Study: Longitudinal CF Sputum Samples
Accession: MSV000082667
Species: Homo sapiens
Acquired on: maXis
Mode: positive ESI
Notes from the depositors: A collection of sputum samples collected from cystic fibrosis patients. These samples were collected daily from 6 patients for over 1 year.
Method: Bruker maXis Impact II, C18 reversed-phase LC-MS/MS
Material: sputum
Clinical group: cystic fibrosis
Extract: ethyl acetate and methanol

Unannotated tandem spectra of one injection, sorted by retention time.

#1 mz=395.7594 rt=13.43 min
163.0156	11
181.0252	10
184.0694	18
215.9900	15
221.1105	11
238.0373	11
262.1534	14
313.2018	32
314.9383	10
315.1933	13
319.1957	60
331.2165	43
337.2042	100
339.2130	12
343.1918	30
355.2231	20
361.2090	17
363.4473	11

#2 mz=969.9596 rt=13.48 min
366.1466	21
520.5045	14
538.5167	10
628.6054	14
630.6150	100
631.6187	41
648.6241	18
649.6335	17
657.2305	15
658.2294	11
711.1492	21
785.1846	10
844.6292	12
922.0068	11
952.6943	13
954.7180	47
955.7249	18
956.7208	12

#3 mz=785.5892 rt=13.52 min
184.0735	100
185.0777	6
366.1381	5
420.0584	15
520.5114	5
603.5381	9
605.5525	9
777.8893	8
783.5831	5
785.5847	15

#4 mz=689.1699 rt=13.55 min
86.0924	51
155.0436	59
166.0877	100
187.0848	49
217.1392	50
279.1713	64
596.0874	41
615.2758	88
623.3676	73
636.8376	44
643.3358	51
643.5922	40
646.1558	67
648.9518	44
652.3687	46
655.1534	56
665.3550	69
684.7668	42

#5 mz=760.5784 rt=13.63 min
86.0979	11
120.0803	19
136.0747	7
166.0867	51
184.0729	100
185.0772	11
204.0849	9
274.0935	6
292.0972	6
429.2159	6
485.2635	8
502.7736	21
503.2812	8
577.8049	6
711.8594	6
728.1144	6
758.5710	23
760.5820	34

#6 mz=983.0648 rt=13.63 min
111.0845	10
256.1613	8
291.0374	10
371.1708	8
406.2107	9
675.3676	9
773.0525	9
774.7880	10
802.2101	9
821.2175	9
834.6262	10
849.0569	8
863.3910	10
887.3048	9
922.0059	100
923.0095	20
937.4197	12
943.9744	11

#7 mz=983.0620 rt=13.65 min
91.0540	9
129.0585	11
159.1147	10
299.0547	7
374.2043	9
396.8898	11
464.2653	9
486.3117	7
576.3150	10
585.0449	7
678.4562	8
732.7854	9
733.6700	7
760.7828	7
834.7939	7
922.0012	100
923.0164	25
957.7687	8

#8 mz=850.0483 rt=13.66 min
84.0460	12
213.1570	12
217.1379	22
238.1124	10
239.1161	13
359.4233	9
449.7467	12
496.2282	10
558.2985	10
650.8965	11
659.4560	10
675.7266	11
695.1533	11
699.8747	9
702.6740	9
727.3093	10
807.9989	100
809.0128	15

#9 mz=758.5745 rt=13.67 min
95.0469	9
110.0693	15
168.0633	8
175.1026	7
184.0743	100
274.0856	10
283.1374	7
403.0009	7
451.3835	8
499.3036	7
502.7763	7
503.2672	10
577.5156	16
601.4239	9
609.8480	7
612.8386	8
711.8444	9
724.5871	7
